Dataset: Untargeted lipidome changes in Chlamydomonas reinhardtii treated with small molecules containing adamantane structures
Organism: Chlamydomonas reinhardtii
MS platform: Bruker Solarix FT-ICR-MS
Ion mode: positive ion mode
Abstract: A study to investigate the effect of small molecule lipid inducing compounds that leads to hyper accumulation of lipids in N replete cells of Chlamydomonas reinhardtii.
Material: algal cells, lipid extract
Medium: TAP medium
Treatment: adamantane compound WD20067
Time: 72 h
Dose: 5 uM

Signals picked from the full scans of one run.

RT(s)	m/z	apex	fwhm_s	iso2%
1583	793.629	4.9e6	7	-
1583	756.556	2.4e6	23	-
1583	862.647	2.2e6	16	-
1583	928.427	2.1e6	20	-
1584	367.293	9.8e6	5	-
1584	881.668	4.4e6	5	-
1584	956.697	4.1e6	20	-
1584	957.797	3.3e6	15	-
1584	956.620	3.1e6	20	-
1584	888.587	8.0e6	17	-
1584	190.145	3.3e6	6	-
1584	930.688	3.0e6	20	-
1584	891.671	3.0e6	8	-
1585	838.646	1.0e7	7	-
1585	734.639	7.0e6	5	-
1585	444.340	4.3e6	14	-
1585	735.683	2.6e6	5	-
1585	444.358	2.2e6	16	-
1585	422.811	2.0e6	13	-
1585	958.778	2.0e6	7	-
1586	864.658	6.8e6	7	-
1586	853.629	5.5e6	17	-
1586	818.512	3.7e6	13	-
1586	845.537	3.6e6	12	-
1586	409.295	2.1e6	12	-
1586	354.262	5.4e6	20	-
1586	737.586	3.1e6	10	-
1586	938.586	3.0e6	11	-
1587	889.659	9.1e6	15	-
1587	853.680	7.9e6	8	30
1587	956.771	6.6e6	9	-
1587	381.277	5.0e6	15	-
1587	930.757	3.7e6	7	-
1587	253.859	3.1e6	15	-
1588	871.525	7.0e6	9	19
1588	354.274	3.6e6	11	-
1588	862.700	3.3e6	9	-
1588	1923.951	2.9e6	13	-
1588	954.509	2.6e6	19	-
1588	772.529	2.5e6	12	-
